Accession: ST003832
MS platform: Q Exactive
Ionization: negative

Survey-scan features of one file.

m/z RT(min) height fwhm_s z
333.047 7.62 3.8e4 8 -
352.090 7.64 3.9e5 45 -
321.047 7.64 2.3e5 18 -
221.031 7.64 1.0e5 36 -
185.112 7.64 7.7e4 36 -
399.062 7.64 6.1e4 20 -
146.025 7.64 5.8e4 11 -
251.041 7.64 5.8e4 12 -
217.047 7.64 5.7e4 12 -
143.072 7.64 5.6e4 21 -
233.048 7.64 5.4e4 12 -
105.048 7.64 5.3e4 12 -
276.073 7.64 5.2e4 43 -
208.047 7.64 5.0e4 38 -
281.016 7.64 4.9e4 18 -
180.990 7.64 4.9e4 12 -
131.016 7.64 4.8e4 11 -
220.179 7.64 4.6e4 11 -
216.033 7.64 4.1e4 6 -
364.070 7.64 3.8e4 23 -
435.051 7.66 4.7e4 17 -
87.020 7.67 3.7e5 15 -
220.036 7.67 1.2e5 14 -
420.041 7.67 8.8e4 18 -
145.010 7.67 8.5e4 6 -
149.046 7.67 7.1e4 18 -
250.046 7.67 5.0e4 6 -
324.047 7.67 4.8e4 14 -
88.012 7.67 4.3e4 15 -
318.047 7.67 3.9e4 15 -
239.141 7.67 3.9e4 6 -
112.004 7.67 3.7e4 6 -
420.059 7.69 2.7e5 18 -
413.070 7.69 5.0e4 14 -
424.054 7.69 4.8e5 21 -
405.061 7.69 1.3e5 20 -
360.039 7.69 8.8e4 33 -
144.968 7.69 5.9e4 18 -
128.983 7.69 5.6e4 14 -
389.066 7.69 5.3e4 12 -
205.160 7.69 4.5e4 15 -
205.953 7.69 4.4e4 14 -
295.068 7.71 5.0e4 14 -
438.071 7.72 1.7e5 21 -
206.021 7.72 8.9e4 21 -
438.051 7.72 5.4e4 16 -
492.082 7.72 4.8e4 16 -
207.029 7.72 4.6e4 12 -
135.945 7.74 1.3e5 52 -
86.025 7.74 1.0e5 56 -
81.046 7.74 7.9e4 32 -
206.041 7.74 5.1e4 8 -
206.109 7.74 4.1e4 8 -
166.044 7.74 4.1e4 14 -
170.997 7.74 3.9e4 14 -
474.087 7.74 3.8e4 17 -
425.058 7.77 2.2e5 18 -
95.980 7.77 1.2e5 42 -
353.093 7.77 6.7e4 9 -
152.981 7.77 5.8e4 15 -
404.065 7.77 5.8e4 20 -
127.040 7.77 5.7e4 23 -
245.044 7.77 5.2e4 11 -
419.056 7.77 4.6e4 8 -
439.075 7.77 4.2e4 24 -
112.999 7.77 3.8e4 20 -
144.031 7.80 3.3e5 57 -
442.091 7.80 3.9e4 30 -
171.042 7.82 3.2e5 15 -
253.093 7.82 1.0e5 12 -
403.062 7.82 8.1e4 15 -
358.040 7.82 7.6e4 17 -
426.058 7.82 6.8e4 12 -
164.057 7.82 6.3e4 14 -
387.983 7.82 4.6e4 18 -
151.997 7.82 4.0e4 9 -
439.090 7.84 2.0e5 38 -
394.045 7.85 1.9e5 29 -
272.089 7.85 1.4e5 14 1
141.031 7.85 5.1e4 20 -
112.988 7.87 4.3e5 5 -
341.014 7.87 6.0e4 12 -
101.036 7.87 5.8e4 21 -
275.089 7.87 5.3e4 12 -
128.983 7.90 3.6e5 6 -
468.105 7.90 3.0e5 14 -
422.076 7.90 2.4e5 29 -
470.105 7.90 2.1e5 17 -
382.064 7.90 1.9e5 21 -
386.035 7.90 1.8e5 15 -
147.019 7.90 1.5e5 52 -
80.965 7.90 1.1e5 27 -
145.021 7.90 9.5e4 18 -
308.063 7.90 9.1e4 16 -
331.051 7.90 9.1e4 20 1
100.986 7.90 7.5e4 41 -
305.016 7.90 7.2e4 16 -
145.061 7.90 6.0e4 42 -
377.073 7.90 4.3e4 9 -
387.019 7.92 9.9e4 13 -
219.176 7.92 3.2e5 52 -
408.060 7.92 2.5e5 21 1
376.101 7.92 2.0e5 19 -
408.048 7.92 1.7e5 48 -
405.030 7.92 1.2e5 13 -
324.066 7.92 1.1e5 24 -
172.997 7.92 1.0e5 8 -
229.036 7.92 8.4e4 16 -
189.052 7.92 7.4e4 51 -
191.029 7.92 7.3e4 8 -
233.155 7.92 7.2e4 9 -
390.982 7.92 6.2e4 14 -
192.040 7.92 5.8e4 11 -
336.058 7.92 5.3e4 24 -
406.080 7.92 4.8e4 10 -
332.063 7.92 4.6e4 11 -
292.068 7.92 4.5e4 19 -
231.052 7.92 4.0e4 3 -
96.978 7.95 7.8e4 30 -
142.051 7.95 5.8e4 81 -
205.036 7.95 5.5e4 6 -
480.118 7.95 5.2e4 15 -
402.030 7.95 4.8e4 18 1
145.051 7.95 4.7e4 14 -
636.088 7.95 4.2e4 6 -
379.034 7.97 3.0e5 12 -
419.068 7.97 1.8e5 54 -
191.039 7.97 1.8e5 34 -
387.038 7.97 1.3e5 9 -
84.009 7.97 1.2e5 39 -
402.062 7.97 1.1e5 22 -
307.031 7.97 1.0e5 22 -
131.035 7.97 9.0e4 38 -
425.004 7.97 8.2e4 13 -
149.034 7.97 6.4e4 30 -
565.009 7.97 5.7e4 10 -
341.037 7.97 5.6e4 7 -
319.068 7.97 4.6e4 4 -
379.017 7.97 4.5e4 3 -
247.094 7.97 4.3e4 7 -
345.011 7.97 4.3e4 6 -
422.040 7.97 3.7e4 4 -
371.048 7.99 2.4e5 15 -
381.032 7.99 2.3e5 14 1
427.055 7.99 1.6e5 20 -
372.972 7.99 1.1e5 17 -
443.067 7.99 9.4e4 19 -
262.029 7.99 7.0e4 13 -
88.988 8.00 2.3e5 19 -
441.090 8.00 1.3e5 48 -
91.022 8.00 1.0e5 38 -
145.009 8.00 9.0e4 12 -
370.012 8.00 7.9e4 15 1
422.005 8.00 6.5e4 15 -
222.992 8.00 5.8e4 12 -
244.940 8.00 5.3e4 13 -
441.051 8.00 5.2e4 26 -
142.954 8.00 5.1e4 7 -
389.037 8.00 4.1e4 9 -
423.006 8.00 4.0e4 13 -
355.012 8.02 4.5e5 9 1
287.022 8.02 4.4e5 10 1
390.050 8.02 3.0e5 13 1
162.041 8.02 2.1e5 48 -
210.034 8.02 2.0e5 48 -
372.027 8.02 1.8e5 9 -
172.997 8.02 1.7e5 6 -
170.994 8.02 1.5e5 16 -
217.017 8.02 1.2e5 15 -
397.044 8.02 1.2e5 15 -
406.994 8.02 1.2e5 10 -
392.037 8.02 1.1e5 12 -
399.042 8.02 1.1e5 9 -
335.027 8.02 1.0e5 10 -
325.019 8.02 9.9e4 15 -
228.999 8.02 9.0e4 10 -
254.698 8.02 8.4e4 4 -
456.976 8.02 7.8e4 9 -
397.009 8.02 7.4e4 9 -
293.033 8.02 7.1e4 16 -
384.983 8.02 6.9e4 12 -
115.999 8.02 6.8e4 7 -
145.061 8.02 6.4e4 10 -
361.059 8.02 6.2e4 9 -
144.968 8.02 5.6e4 18 -
313.005 8.02 5.6e4 20 -
285.026 8.02 5.3e4 10 -
380.037 8.02 5.3e4 10 -
191.091 8.02 5.2e4 6 -
494.970 8.02 5.0e4 4 -
397.943 8.02 4.9e4 9 -
389.018 8.02 4.9e4 6 -
331.068 8.02 4.5e4 9 -
407.028 8.02 4.3e4 18 -
400.942 8.02 4.2e4 16 -
263.041 8.02 3.8e4 16 -
390.037 8.04 2.2e5 19 -
286.026 8.04 1.1e5 9 -
451.000 8.04 6.4e4 10 -
343.013 8.04 5.9e4 9 -
